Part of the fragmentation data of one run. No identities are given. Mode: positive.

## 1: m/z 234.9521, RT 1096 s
- 88.9751 / 13
- 89.0007 / 1
- 139.8980 / 1
- 154.9956 / 1
- 159.0592 / 7
- 170.9031 / 3
- 170.9357 / 13
- 170.9757 / 1
- 171.0003 / 9
- 172.9367 / 6
- 174.8701 / 5
- 178.8946 / 1
- 188.9323 / 8
- 188.9619 / 1
- 200.0254 / 14
- 200.9394 / 11
- 200.9985 / 1
- 202.9294 / 7
- 202.9539 / 8
- 202.9838 / 5
- 203.0410 / 7
- 216.9048 / 7
- 216.9445 / 10
- 234.9498 / 100

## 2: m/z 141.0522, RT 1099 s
- 56.9404 / 2
- 56.9651 / 4
- 59.0082 / 2
- 64.9347 / 5
- 68.9822 / 6
- 71.0493 / 9
- 72.9352 / 2
- 75.0028 / 4
- 76.9279 / 14
- 76.9977 / 49
- 79.0131 / 100
- 82.9437 / 2
- 82.9598 / 3
- 89.0174 / 4
- 96.9619 / 9
- 97.0016 / 4
- 108.9241 / 10
- 108.9503 / 10
- 108.9802 / 6
- 109.0242 / 35
- 110.9597 / 4
- 122.9486 / 5
- 122.9963 / 4
- 129.9644 / 4
- 134.9163 / 3
- 136.9257 / 4

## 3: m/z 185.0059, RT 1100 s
- 81.9473 / 3
- 88.9518 / 7
- 121.0051 / 6
- 122.9666 / 6
- 130.9775 / 2
- 136.9827 / 2
- 148.9612 / 4
- 152.9129 / 2
- 152.9467 / 2
- 152.9794 / 17
- 153.0327 / 7
- 153.0806 / 1
- 154.9334 / 2
- 157.8908 / 3
- 160.0592 / 1
- 166.9968 / 25
- 167.0177 / 10
- 167.0460 / 35
- 167.0808 / 1
- 185.0075 / 100

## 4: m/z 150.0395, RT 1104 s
- 55.9340 / 3
- 72.9362 / 15
- 84.9591 / 14
- 85.9426 / 7
- 85.9643 / 8
- 86.9526 / 5
- 87.9592 / 15
- 89.9396 / 8
- 99.9626 / 16
- 100.9329 / 4
- 101.9383 / 5
- 102.9484 / 73
- 103.9564 / 14
- 104.9626 / 20
- 105.9687 / 7
- 115.9669 / 4
- 116.9854 / 24
- 117.8877 / 5
- 117.9711 / 100
- 117.9891 / 93
- 118.0133 / 12
- 119.9500 / 37
- 119.9871 / 95
- 121.9448 / 4
- 132.0321 / 21
- 133.9620 / 4
- 140.9487 / 12
- 150.0388 / 94

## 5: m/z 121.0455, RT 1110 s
- 56.9421 / 27
- 59.0082 / 26
- 60.9862 / 15
- 62.9815 / 8
- 67.9577 / 3
- 70.9785 / 9
- 72.9869 / 17
- 75.0015 / 53
- 84.9593 / 10
- 86.9541 / 10
- 88.9528 / 100
- 88.9813 / 15
- 89.0173 / 7
- 89.9537 / 3
- 90.9921 / 3
- 91.0324 / 2
- 92.9005 / 4
- 93.0130 / 10
- 102.9987 / 7

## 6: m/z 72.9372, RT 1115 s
- 55.0541 / 26
- 56.9627 / 9
- 58.9706 / 39
- 59.0081 / 2
- 60.9873 / 24
- 61.0137 / 3
- 63.0247 / 11
- 70.9778 / 7
- 72.9375 / 100

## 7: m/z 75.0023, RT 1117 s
- 58.9611 / 36
- 75.0026 / 100

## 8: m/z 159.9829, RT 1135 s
- 51.9410 / 17
- 64.9270 / 4
- 81.9508 / 32
- 103.9538 / 9
- 116.9725 / 5
- 127.8900 / 2
- 127.9562 / 100
- 128.0198 / 7
- 128.9595 / 21
- 128.9884 / 2
- 129.0024 / 7
- 131.9475 / 7
- 141.9873 / 13
- 143.9230 / 23
- 143.9539 / 2
- 145.9689 / 13
- 150.9394 / 10
- 150.9747 / 19
- 159.9848 / 86

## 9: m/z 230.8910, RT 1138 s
- 84.9625 / 7
- 127.0384 / 3
- 151.9219 / 2
- 166.9555 / 7
- 178.8824 / 8
- 180.9773 / 19
- 186.9029 / 11
- 188.1048 / 8
- 194.8610 / 3
- 198.9077 / 12
- 198.9413 / 29
- 198.9853 / 60
- 212.9191 / 7
- 212.9493 / 14
- 213.1740 / 2
- 214.8882 / 7
- 214.9288 / 13
- 230.8904 / 100

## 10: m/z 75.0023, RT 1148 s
- 74.9310 / 100
- 74.9463 / 17
- 74.9792 / 1
- 75.0013 / 56
- 75.0225 / 5
- 75.0421 / 27
- 75.0996 / 3

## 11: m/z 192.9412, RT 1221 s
- 61.0406 / 1
- 71.0493 / 6
- 109.0668 / 5
- 109.0784 / 1
- 116.9761 / 5
- 128.9686 / 2
- 130.9601 / 2
- 146.9393 / 8
- 146.9779 / 10
- 160.9502 / 6
- 160.9833 / 3
- 161.0162 / 2
- 174.9472 / 3
- 174.9793 / 18
- 192.9415 / 100

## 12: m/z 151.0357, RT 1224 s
- 88.9986 / 13
- 89.0696 / 1
- 94.9616 / 5
- 100.9331 / 10
- 114.9856 / 8
- 122.9482 / 16
- 132.9029 / 14
- 132.9601 / 61
- 132.9859 / 10
- 133.0017 / 4
- 133.0254 / 28
- 135.0535 / 2
- 140.9522 / 5
- 141.9302 / 15
- 151.0359 / 100

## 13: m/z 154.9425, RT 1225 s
- 84.9594 / 4
- 88.9974 / 3
- 95.0084 / 16
- 98.9343 / 6
- 108.9877 / 7
- 118.9189 / 9
- 122.9290 / 4
- 123.0026 / 81
- 128.9604 / 6
- 134.9376 / 3
- 136.8813 / 9
- 136.9316 / 100
- 136.9815 / 15
- 137.0147 / 9
- 137.0296 / 6
- 154.9455 / 14

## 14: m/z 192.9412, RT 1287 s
- 58.9607 / 12
- 60.9875 / 6
- 71.0675 / 12
- 84.9602 / 100
- 100.9313 / 23
- 102.9498 / 5
- 112.9855 / 12
- 118.9426 / 23
- 120.9520 / 17
- 122.9398 / 8
- 128.9677 / 19
- 132.9843 / 5
- 142.9935 / 4
- 146.9560 / 3
- 148.9479 / 3
- 156.9555 / 4
- 156.9755 / 14
- 174.9619 / 10
- 174.9897 / 6

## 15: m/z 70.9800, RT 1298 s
- 53.0376 / 84
- 55.9859 / 8
- 56.9648 / 35
- 70.9799 / 100

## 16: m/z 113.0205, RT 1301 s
- 56.9409 / 5
- 64.9994 / 3
- 68.9817 / 15
- 68.9985 / 4
- 74.9860 / 4
- 84.9604 / 77
- 94.9364 / 5
- 95.0075 / 43
- 113.0193 / 100

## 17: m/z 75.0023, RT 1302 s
- 57.0342 / 41
- 65.9750 / 75
- 66.1501 / 7
- 66.2382 / 16
- 75.0018 / 100

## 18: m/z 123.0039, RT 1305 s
- 77.0010 / 1
- 78.9818 / 5
- 84.9605 / 13
- 86.9534 / 4
- 86.9924 / 7
- 87.9758 / 8
- 90.9058 / 7
- 90.9809 / 10
- 95.0085 / 41
- 95.0334 / 3
- 104.9612 / 9
- 105.0038 / 8
- 107.0271 / 4
- 109.9407 / 11
- 123.0047 / 100

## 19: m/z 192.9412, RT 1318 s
- 102.9461 / 3
- 121.0062 / 5
- 128.9435 / 2
- 129.0676 / 1
- 146.9359 / 24
- 146.9552 / 9
- 146.9743 / 5
- 169.9223 / 7
- 174.9407 / 12
- 174.9633 / 15
- 174.9919 / 20
- 175.0620 / 5
- 182.0899 / 1
- 183.9007 / 12
- 192.9419 / 100

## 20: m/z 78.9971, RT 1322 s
- 55.9898 / 11
- 60.9702 / 10
- 60.9872 / 55
- 78.9959 / 100

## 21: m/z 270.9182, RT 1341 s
- 78.0846 / 1
- 224.1315 / 5
- 224.9047 / 3
- 225.0358 / 8
- 234.9116 / 5
- 235.9820 / 3
- 243.9055 / 5
- 252.8874 / 6
- 252.9476 / 24
- 252.9940 / 5
- 253.1987 / 1
- 261.8809 / 11
- 262.8978 / 14
- 262.9438 / 1
- 270.9206 / 100

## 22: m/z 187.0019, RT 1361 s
- 106.9929 / 21
- 128.1100 / 3
- 129.0008 / 27
- 136.9261 / 4
- 154.9818 / 33
- 155.0023 / 13
- 168.8773 / 9
- 168.9151 / 14
- 168.9575 / 100
- 168.9895 / 47
- 187.0025 / 80

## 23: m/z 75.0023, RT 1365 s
- 56.9652 / 23
- 56.9994 / 1
- 65.9778 / 47
- 66.0164 / 2
- 72.9385 / 4
- 75.0018 / 100

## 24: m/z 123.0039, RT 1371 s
- 58.9521 / 3
- 62.9792 / 2
- 84.9573 / 5
- 85.9446 / 7
- 87.0151 / 1
- 90.9662 / 3
- 95.0088 / 56
- 104.9728 / 2
- 105.0015 / 12
- 123.0041 / 100

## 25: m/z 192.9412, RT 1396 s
- 69.0708 / 16
- 84.9569 / 11
- 114.9852 / 12
- 136.9389 / 4
- 146.9311 / 4
- 146.9742 / 17
- 147.0299 / 4
- 147.9104 / 1
- 160.9835 / 14
- 161.0029 / 15
- 168.9072 / 16
- 174.9142 / 16
- 174.9346 / 7
- 174.9802 / 5
- 174.9934 / 5
- 175.0209 / 2
- 175.0903 / 1
- 175.8354 / 3
- 183.9264 / 14
- 192.9404 / 100

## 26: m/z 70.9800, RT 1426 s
- 53.0386 / 21
- 68.9837 / 14
- 70.9806 / 100

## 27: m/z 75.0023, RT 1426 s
- 57.5333 / 4
- 75.0020 / 100

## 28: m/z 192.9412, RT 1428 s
- 88.9909 / 8
- 99.0971 / 1
- 128.9705 / 8
- 145.9777 / 3
- 146.9771 / 7
- 146.9894 / 6
- 148.9517 / 4
- 156.9749 / 5
- 160.9485 / 6
- 160.9880 / 6
- 161.0203 / 10
- 165.9383 / 16
- 174.9415 / 10
- 174.9648 / 11
- 174.9911 / 17
- 175.1128 / 4
- 175.9322 / 1
- 192.9415 / 100

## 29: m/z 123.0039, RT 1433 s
- 61.0788 / 1
- 75.0007 / 2
- 86.9577 / 6
- 86.9933 / 10
- 87.9383 / 3
- 90.8999 / 4
- 90.9797 / 12
- 91.0514 / 1
- 95.0075 / 17
- 95.9332 / 1
- 102.9678 / 4
- 104.9666 / 8
- 105.0023 / 3
- 123.0026 / 100

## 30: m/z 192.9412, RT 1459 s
- 87.0429 / 8
- 102.9462 / 8
- 118.9403 / 10
- 121.0065 / 5
- 123.8429 / 1
- 128.9689 / 1
- 129.0703 / 1
- 145.9175 / 10
- 146.9415 / 7
- 146.9771 / 32
- 149.8179 / 3
- 160.9795 / 7
- 162.9199 / 8
- 174.9712 / 33
- 174.9908 / 39
- 192.9406 / 100

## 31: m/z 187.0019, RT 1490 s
- 81.0346 / 27
- 126.9482 / 13
- 140.9891 / 26
- 155.0044 / 6
- 163.9182 / 41
- 163.9514 / 3
- 163.9827 / 1
- 168.9160 / 32
- 168.9277 / 28
- 168.9574 / 52
- 168.9975 / 32
- 169.0280 / 3
- 177.8975 / 45
- 177.9485 / 2
- 187.0020 / 100

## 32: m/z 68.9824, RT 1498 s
- 50.4648 / 41
- 59.4700 / 100

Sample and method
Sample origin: Mus musculus
MS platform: 6545 Q-TOF LC/MS
Study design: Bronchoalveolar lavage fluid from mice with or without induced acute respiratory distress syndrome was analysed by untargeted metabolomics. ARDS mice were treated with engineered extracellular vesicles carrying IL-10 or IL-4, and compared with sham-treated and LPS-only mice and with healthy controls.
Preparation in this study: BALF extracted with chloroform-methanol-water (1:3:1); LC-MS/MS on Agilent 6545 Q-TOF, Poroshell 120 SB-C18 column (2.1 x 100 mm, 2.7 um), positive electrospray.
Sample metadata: health: healthy; material: bronchoalveolar lavage fluid; treatment: untreated control; extract: chloroform-methanol-water (1:3:1); latitude and longitude as deposited: 40.00 N, 83.02 W
Data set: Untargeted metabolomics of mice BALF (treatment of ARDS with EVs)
